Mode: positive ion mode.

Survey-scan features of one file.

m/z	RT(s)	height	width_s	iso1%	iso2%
112.959	318	1.4e1	4	-	-
139.987	319	1.2e1	7	-	-
605.068	319	1.1e1	5	-	-
496.133	320	4.1e1	5	-	-
592.049	320	4.1e1	4	-	-
115.965	320	1.7e1	8	-	-
154.990	320	1.6e1	5	-	-
117.960	321	9.4e0	8	-	-
130.008	321	9.1e0	4	-	-
111.984	322	2.3e1	7	-	-
114.972	322	1.1e1	15	-	-
143.965	322	8.1e0	6	-	-
171.993	323	1.7e1	8	-	-
158.004	323	1.7e1	5	-	-
159.973	323	1.0e1	3	-	-
185.116	324	1.7e1	3	-	-
154.984	324	1.1e1	8	-	-
177.057	324	1.0e1	11	-	-
845.214	325	3.1e1	3	-	-
159.968	326	1.0e1	4	-	-
846.203	326	1.1e1	4	-	-
169.973	327	1.1e1	6	-	-
114.966	327	1.0e1	6	-	-
112.016	328	2.2e1	9	-	-
111.981	329	2.2e1	7	-	-
743.222	330	8.7e0	4	-	-
711.177	330	3.0e1	5	-	-
711.192	332	2.3e1	4	-	-
137.990	332	9.1e0	3	-	-
331.081	333	2.6e1	5	-	-
177.054	333	1.1e1	2	-	-
112.958	334	1.4e1	20	-	-
115.962	334	1.2e1	4	-	-
117.956	334	8.1e0	4	-	-
317.239	335	1.8e1	3	-	-
158.001	335	1.5e1	5	-	-
143.960	335	9.1e0	7	-	-
159.963	336	1.2e1	4	-	-
171.998	336	1.1e1	3	-	-
117.933	336	8.8e0	6	-	-
141.958	337	4.2e1	9	-	-
110.018	337	2.2e1	50	-	-
139.988	338	1.3e1	8	-	-
659.192	339	4.4e1	4	-	-
169.978	339	1.8e1	12	-	-
149.950	339	9.1e0	4	-	-
112.017	340	3.0e1	14	-	-
493.136	340	1.6e1	4	-	-
154.990	340	1.5e1	6	-	-
771.225	340	1.3e1	5	-	-
100.508	340	1.3e1	14	-	-
102.015	341	1.3e1	5	-	-
429.118	342	1.6e1	3	-	-
158.002	342	1.5e1	6	-	-
241.882	342	1.0e1	6	-	-
711.186	343	2.0e1	5	-	-
111.984	344	2.4e1	16	-	-
186.959	347	3.8e1	9	-	-
331.205	348	9.1e0	4	-	-
100.508	349	1.0e1	7	-	-
130.008	349	1.4e1	5	-	-
182.978	349	1.3e1	3	-	-
745.188	350	2.6e1	3	-	-
145.934	350	1.3e1	7	-	-
186.955	351	3.6e1	5	-	-
169.980	353	1.9e1	8	-	-
139.988	353	1.2e1	11	-	-
227.029	353	1.1e1	3	-	-
241.887	353	9.1e0	4	-	-
114.973	354	1.4e1	8	-	-
159.966	355	1.7e1	3	-	-
237.955	356	4.9e1	5	-	-
139.039	356	4.8e1	4	-	-
121.030	356	2.1e1	4	-	-
358.141	357	9.1e0	4	-	-
117.962	357	8.1e0	2	-	-
236.945	358	1.1e1	6	-	-
102.029	358	9.1e0	5	-	-
112.961	359	1.6e1	3	-	-
130.009	359	1.0e1	5	-	-
745.186	360	4.1e1	4	-	-
805.225	360	2.1e1	4	-	-
154.992	360	1.8e1	5	-	-
171.996	360	1.3e1	5	-	-
156.969	360	1.0e1	6	-	-
117.937	361	8.7e0	4	-	-
211.134	361	2.9e1	4	-	-
115.964	362	1.9e1	10	-	-
859.374	363	1.6e1	3	-	-
158.007	363	1.4e1	3	-	-
613.320	364	9.7e0	2	-	-
139.021	364	9.1e0	7	-	-
111.983	365	2.4e1	12	-	-
169.978	365	1.3e1	4	-	-
177.056	365	1.3e1	4	-	-
102.015	365	1.2e1	3	-	-
158.003	366	1.8e1	4	-	-
689.208	369	2.0e1	4	-	-
186.958	369	4.6e1	11	-	-
130.008	370	8.1e0	9	-	-
117.939	371	1.0e1	5	-	-
141.962	371	4.8e1	17	-	-
143.961	371	1.0e1	6	-	-
258.888	371	1.0e1	3	-	-
186.956	372	4.1e1	4	-	-
139.985	374	1.1e1	5	-	-
131.971	375	9.1e0	7	-	-
112.961	376	1.1e1	5	-	-
186.960	377	4.5e1	15	-	-
154.990	378	1.9e1	4	-	-
114.972	378	1.2e1	8	-	-
161.132	379	2.0e1	5	-	-
301.256	380	4.5e1	4	-	-
683.367	380	2.9e1	5	-	-
179.143	380	2.4e1	3	-	-
431.130	380	2.2e1	2	-	-
115.967	380	1.6e1	8	-	-
481.315	380	4.3e1	4	-	-
430.128	380	3.9e1	4	-	-
714.295	380	2.3e1	4	-	-
141.963	381	4.1e1	3	-	-
159.966	381	1.3e1	9	-	-
145.931	382	1.7e1	8	-	-
457.118	382	1.1e1	4	-	-
258.900	382	8.1e0	5	-	-
241.887	382	1.6e1	3	-	-
515.111	383	1.0e1	2	-	-
114.972	385	1.4e1	3	-	-
158.004	387	1.9e1	6	-	-
171.995	388	1.6e1	22	-	-
169.980	388	1.4e1	5	-	-
129.953	388	9.1e0	3	-	-
130.009	389	8.1e0	2	-	-
111.987	390	2.3e1	2	-	-
115.965	391	2.1e1	8	-	-
117.936	391	1.1e1	6	-	-
145.933	392	1.8e1	5	-	-
143.964	392	9.1e0	7	-	-
154.993	393	2.1e1	6	-	-
102.012	393	1.1e1	7	-	-
112.016	394	3.1e1	23	-	-
112.959	394	1.5e1	7	-	-
241.888	396	1.1e1	4	-	-
139.985	397	1.5e1	4	-	-
115.968	398	1.9e1	5	-	-
236.934	398	9.1e0	4	-	-
139.019	398	8.6e0	3	-	-
111.517	398	8.2e0	4	-	-
800.284	398	1.1e1	3	-	-
130.008	398	8.1e0	5	-	-
156.966	399	1.5e1	5	-	-
158.001	399	1.4e1	6	-	-
114.970	399	1.2e1	4	-	-
139.990	400	1.0e1	3	-	-
112.014	402	2.6e1	3	-	-
115.966	403	2.0e1	22	-	-
111.984	403	2.6e1	9	-	-
143.959	403	1.3e1	8	-	-
112.960	404	1.6e1	2	-	-
186.958	405	5.0e1	28	-	-
117.961	406	8.3e0	5	-	-
159.963	407	1.6e1	9	-	-
114.972	407	1.4e1	6	-	-
139.019	407	8.1e0	4	-	-
100.509	407	1.7e1	14	-	-
241.888	408	1.3e1	4	-	-
169.978	408	2.1e1	13	-	-
111.520	409	1.1e1	9	-	-
158.009	409	1.0e1	7	-	-
143.961	410	9.3e0	3	-	-
112.517	410	9.7e0	3	-	-
142.968	411	8.1e0	3	-	-
102.010	411	9.1e0	3	-	-
241.890	412	1.1e1	6	-	-
171.994	412	1.9e1	12	-	-
156.969	412	1.7e1	7	-	-
154.991	413	1.7e1	5	-	-
117.938	415	1.1e1	3	-	-
102.017	416	1.2e1	8	-	-
149.956	417	1.0e1	3	-	-
182.985	417	1.1e1	8	-	-
125.969	417	8.9e0	2	-	-
129.953	418	9.1e0	3	-	-
110.019	420	2.3e1	42	-	-
139.022	420	1.0e1	4	-	-
158.004	421	1.4e1	7	-	-
111.518	421	1.0e1	8	-	-
111.985	421	3.0e1	19	-	-
169.976	422	1.8e1	8	-	-
241.881	423	1.4e1	5	-	-
697.339	423	1.4e1	5	-	-
117.934	423	1.0e1	2	-	-
258.891	424	1.3e1	5	-	-
110.017	426	1.7e1	6	-	-
330.071	426	1.2e1	4	-	-
100.506	426	1.2e1	3	-	-
158.001	427	1.2e1	6	-	-
141.958	427	4.4e1	2	-	-
139.986	428	1.3e1	3	-	-
307.089	429	2.6e1	4	-	-
